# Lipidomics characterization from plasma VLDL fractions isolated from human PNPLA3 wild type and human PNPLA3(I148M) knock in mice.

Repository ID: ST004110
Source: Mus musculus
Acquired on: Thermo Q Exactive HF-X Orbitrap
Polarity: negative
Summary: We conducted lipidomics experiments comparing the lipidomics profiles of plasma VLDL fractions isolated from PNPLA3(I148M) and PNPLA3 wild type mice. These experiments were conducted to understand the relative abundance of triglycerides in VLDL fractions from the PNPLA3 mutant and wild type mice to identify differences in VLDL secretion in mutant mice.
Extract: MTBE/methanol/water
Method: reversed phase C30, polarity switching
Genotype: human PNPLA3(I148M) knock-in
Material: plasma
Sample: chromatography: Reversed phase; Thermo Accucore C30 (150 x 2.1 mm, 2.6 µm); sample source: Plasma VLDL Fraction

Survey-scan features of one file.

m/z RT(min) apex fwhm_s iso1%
467.9484 24.26 9.7e4 21 -
239.1293 24.26 8.3e4 10 -
378.9186 24.28 1.0e5 15 -
213.0991 24.28 8.3e4 7 -
654.6110 24.28 7.0e4 10 -
344.0910 24.29 1.4e5 20 -
262.9896 24.29 1.1e5 22 -
225.8970 24.29 1.1e5 14 -
743.5959 24.30 1.8e5 90 -
257.1255 24.30 1.5e5 11 -
593.5886 24.30 1.1e5 11 -
427.1565 24.30 1.0e5 11 -
588.8355 24.30 1.0e5 24 -
327.0927 24.30 8.8e4 6 -
485.1621 24.30 8.7e4 10 -
500.9068 24.32 1.4e5 73 -
579.5728 24.32 1.0e5 14 -
538.5298 24.32 9.9e4 5 -
455.1517 24.33 2.0e5 27 -
736.5863 24.33 1.3e5 33 60
838.9489 24.33 1.2e5 46 -
229.9160 24.33 7.5e4 6 -
292.0902 24.35 1.3e5 38 -
710.6503 24.35 1.2e5 20 -
200.9190 24.35 1.1e5 17 -
510.8824 24.36 1.1e5 10 -
229.9375 24.36 8.2e4 11 -
249.1207 24.36 8.1e4 7 -
426.4044 24.36 7.9e4 18 -
798.6075 24.38 1.6e5 58 -
250.9644 24.38 1.4e5 66 -
544.9668 24.38 1.2e5 12 -
494.8530 24.39 1.0e5 19 -
697.6602 24.39 1.0e5 12 -
457.1670 24.39 8.4e4 14 -
458.3922 24.39 7.8e4 34 -
521.9145 24.41 9.9e4 16 -
341.1586 24.41 9.0e4 6 -
494.9709 24.41 9.0e4 15 -
314.1092 24.42 9.5e4 13 -
808.7847 24.44 1.6e5 25 -
525.4711 24.44 1.1e5 31 -
556.8714 24.44 1.0e5 26 -
623.6000 24.44 1.0e5 13 -
258.1216 24.44 7.5e4 5 -
224.9720 24.45 1.4e5 13 -
221.1543 24.45 1.2e5 17 -
510.4979 24.45 1.0e5 10 -
570.8901 24.45 1.0e5 24 -
649.6517 24.45 7.4e4 13 -
836.8152 24.46 1.5e5 113 -
331.1129 24.46 1.2e5 18 -
595.5684 24.46 1.2e5 29 -
426.9854 24.46 1.2e5 18 -
315.1424 24.46 8.1e4 13 -
244.1068 24.48 1.2e5 12 -
496.4829 24.48 1.0e5 24 -
466.9449 24.48 1.0e5 50 -
492.8561 24.48 9.1e4 7 -
317.9656 24.48 9.0e4 17 -
371.2919 24.48 9.0e4 14 -
456.8981 24.49 1.2e5 56 -
262.9896 24.49 8.9e4 10 -
239.1294 24.49 8.5e4 8 -
486.9519 24.49 8.3e4 4 -
365.1351 24.49 8.1e4 5 -
294.1795 24.51 1.6e5 52 -
243.0604 24.51 1.0e5 38 -
737.7031 24.51 1.0e5 4 -
327.0930 24.51 8.7e4 8 -
371.1688 24.52 9.7e4 7 -
719.5875 24.52 9.6e4 26 -
248.7308 24.54 1.8e5 11 -
311.1692 24.54 1.8e5 53 -
593.5892 24.54 1.3e5 7 -
250.1602 24.54 1.1e5 7 -
249.2189 24.54 1.1e5 11 -
454.4357 24.55 1.2e5 117 -
524.5137 24.55 9.9e4 23 -
201.1131 24.55 9.8e4 21 -
654.6121 24.55 8.4e4 10 -
765.7337 24.55 8.1e4 6 -
247.7947 24.55 7.3e4 8 -
383.3534 24.57 1.1e5 23 -
497.4397 24.57 1.0e5 14 -
588.8354 24.58 8.9e4 11 -
394.9762 24.58 8.7e4 9 -
304.1268 24.58 7.4e4 7 -
484.4464 24.60 9.1e4 14 -
494.9711 24.60 8.5e4 13 -
793.6298 24.61 1.4e5 85 -
249.1497 24.61 1.1e5 22 -
262.1236 24.61 9.0e4 7 -
202.9179 24.61 7.9e4 13 -
204.9703 24.61 7.3e4 23 -
852.9650 24.63 1.1e5 40 -
568.8915 24.63 8.6e4 6 -
273.1207 24.64 1.3e5 56 -
496.4821 24.64 1.1e5 5 -
532.9316 24.64 9.1e4 5 -
